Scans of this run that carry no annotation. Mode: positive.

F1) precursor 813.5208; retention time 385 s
184.0731(54), 341.3018(50), 342.3030(42), 627.5263(104), 627.5471(85), 628.5338(1000), 672.5002(90), 746.5599(49), 753.5888(54), 754.4891(27), 770.4807(63), 784.5810(46), 796.6127(23)

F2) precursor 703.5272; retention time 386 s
184.0720(45), 266.2871(34), 267.2883(34), 284.2975(60), 285.2971(50), 302.3027(30), 505.5075(40), 522.5222(162), 523.5244(730), 540.5334(173), 541.5334(1000), 577.5167(85), 685.5768(27)

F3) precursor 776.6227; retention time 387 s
184.0735(174), 591.5326(99), 718.5711(1000), 776.6164(176)

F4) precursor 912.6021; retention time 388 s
184.0734(115), 718.5705(1000), 912.5965(206)

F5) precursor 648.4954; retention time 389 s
211.2045(26), 229.2108(35), 257.2084(76), 266.2813(29), 279.2670(24), 279.2813(17), 285.2405(650), 313.2754(17), 364.2551(225), 392.2888(87), 408.2481(31), 438.2947(24), 507.4716(182), 648.4899(1000)

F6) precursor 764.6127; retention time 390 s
164.0079(21), 184.0725(186), 262.2531(10), 577.5172(9), 579.5235(26), 591.5226(9), 591.5433(5), 601.5189(28), 602.5183(6), 623.4998(265), 705.4942(10), 706.5341(6), 706.5714(10), 721.4785(50), 734.5657(7), 754.5974(6), 756.5590(9), 764.6087(1000)

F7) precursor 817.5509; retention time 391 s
184.0719(345), 185.0751(37), 631.5607(108), 632.5654(742), 675.5305(93), 676.5347(1000), 757.5478(114), 759.5621(28)

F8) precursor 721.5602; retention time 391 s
184.0738(76), 185.0778(35), 186.0817(28), 285.2430(334), 286.2462(241), 313.2734(356), 314.2773(299), 523.4689(213), 524.4742(1000), 541.4771(44), 542.4875(185), 704.5226(24), 704.5393(23), 721.5668(925)

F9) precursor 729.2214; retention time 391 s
184.0759(103), 284.2897(175), 300.2893(108), 302.3033(72), 305.2914(24), 314.2833(73), 339.2863(102), 390.2682(136), 524.4664(253), 524.4955(63), 548.5359(1000), 566.5397(753), 566.5587(587), 567.5587(33), 706.5185(110), 710.5908(110)

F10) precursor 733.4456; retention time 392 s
125.0004(39), 184.0740(1000), 185.0768(239), 186.0781(67), 714.5941(23), 715.6005(22)

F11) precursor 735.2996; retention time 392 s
86.0986(31), 125.0013(54), 184.0741(1000), 185.0770(63)

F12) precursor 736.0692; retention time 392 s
86.0987(33), 125.0009(66), 184.0740(1000), 185.0771(262), 733.2032(35)

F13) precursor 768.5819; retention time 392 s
184.0743(191), 339.2909(25), 340.2926(26), 341.2955(16), 579.5316(103), 625.5147(56), 626.5189(86), 627.5237(553), 768.5748(1000)

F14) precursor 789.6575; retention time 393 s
184.0737(156), 603.5345(116), 604.5367(1000), 605.5434(39), 731.6042(648), 789.6544(49)

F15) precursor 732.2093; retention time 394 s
125.0007(35), 184.0743(1000), 713.5900(28)

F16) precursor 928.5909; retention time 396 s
184.0741(112), 734.5654(1000), 928.5911(252)

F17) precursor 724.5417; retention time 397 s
95.0876(29), 121.1032(47), 135.1190(35), 149.1365(32), 203.1806(28), 247.2485(37), 261.2158(46), 288.2723(28), 292.3019(78), 305.2862(61), 335.2569(1000), 337.2719(173), 339.2887(743), 361.2746(260), 364.2654(133), 386.2454(436), 388.2514(56), 388.2674(39), 390.2764(629), 458.2801(28), 480.2860(29), 583.5057(733), 583.5608(52), 706.5144(71), 722.1576(54)

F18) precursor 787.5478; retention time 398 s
125.0004(173), 184.0733(678), 184.8682(36), 184.9617(95), 185.0703(82), 185.1671(57), 445.2595(98), 478.3349(307), 493.2320(22), 496.3331(323), 504.3383(364), 504.3625(63), 505.3457(70), 577.5197(272), 578.5402(45), 601.5215(46), 602.5031(133), 602.5284(107), 760.5587(266), 760.5830(1000), 761.5587(43), 761.5897(64), 762.5776(107)

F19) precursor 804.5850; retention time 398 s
184.0752(118), 185.0740(28), 605.5489(1000), 619.5699(85), 663.5139(67), 663.5393(172), 746.5906(23), 760.5859(86)

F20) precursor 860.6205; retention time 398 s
184.0743(487), 339.2819(33), 407.3108(22), 407.3253(22), 505.3474(32), 587.5367(35), 601.5267(26), 603.3316(58), 675.5886(1000), 760.5815(255), 761.5746(289), 761.6030(118), 800.5306(51), 857.8200(70)

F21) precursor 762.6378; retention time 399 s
86.0982(27), 125.0002(64), 184.0735(1000), 185.0763(526), 186.0778(270), 497.3419(20), 760.1366(115)

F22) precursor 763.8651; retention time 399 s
86.0979(20), 125.0001(38), 184.0734(1000), 185.0766(521), 186.0781(391), 187.0803(63), 761.1387(72)

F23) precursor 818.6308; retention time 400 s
184.0733(152), 633.5676(20), 760.5824(1000), 818.6221(194)

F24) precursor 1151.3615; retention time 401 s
184.0729(67), 599.4978(24), 723.4882(81), 760.5798(785), 761.5800(39), 782.5637(1000), 783.5674(57), 1151.3595(200)

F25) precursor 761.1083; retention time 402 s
86.0985(53), 125.0007(118), 184.0737(1000), 184.8507(20), 184.9628(47), 185.0723(27), 496.3385(38), 758.1435(74)

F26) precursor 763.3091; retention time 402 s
86.0982(22), 125.0000(47), 184.0736(1000), 185.0764(301), 186.0778(133), 760.1406(21), 760.5760(20)

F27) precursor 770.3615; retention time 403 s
184.0733(324), 185.0770(42), 760.5825(619), 761.5857(1000), 762.5884(567)

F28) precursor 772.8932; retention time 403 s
184.0730(475), 185.0763(62), 186.0774(22), 311.2569(366), 313.2739(249), 337.2736(180), 339.2890(486), 574.5421(42), 575.5013(1000), 592.5576(44), 593.5116(301), 599.5012(42), 600.5010(37), 601.4985(21), 610.5717(21), 723.4877(38), 724.4912(55), 754.6056(126), 755.5631(27), 760.5797(194), 761.5849(317), 762.5869(182)

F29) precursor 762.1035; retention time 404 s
86.0982(34), 125.0003(67), 184.0732(1000), 185.0763(275), 759.1396(47)

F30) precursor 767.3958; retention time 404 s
125.0126(108), 167.0665(50), 184.0721(736), 185.0742(179), 476.3282(84), 504.3411(58), 505.3366(108), 551.5619(45), 573.5346(23), 578.5444(116), 625.5272(273), 626.5184(1000), 669.4457(208), 756.5715(132), 756.5849(225), 760.5572(133), 760.5951(562), 761.5924(625)

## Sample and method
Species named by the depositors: Mus musculus
Genotype: db/m control
Material: Sciatic Nerve
Health: control
Method: positive ion mode
Data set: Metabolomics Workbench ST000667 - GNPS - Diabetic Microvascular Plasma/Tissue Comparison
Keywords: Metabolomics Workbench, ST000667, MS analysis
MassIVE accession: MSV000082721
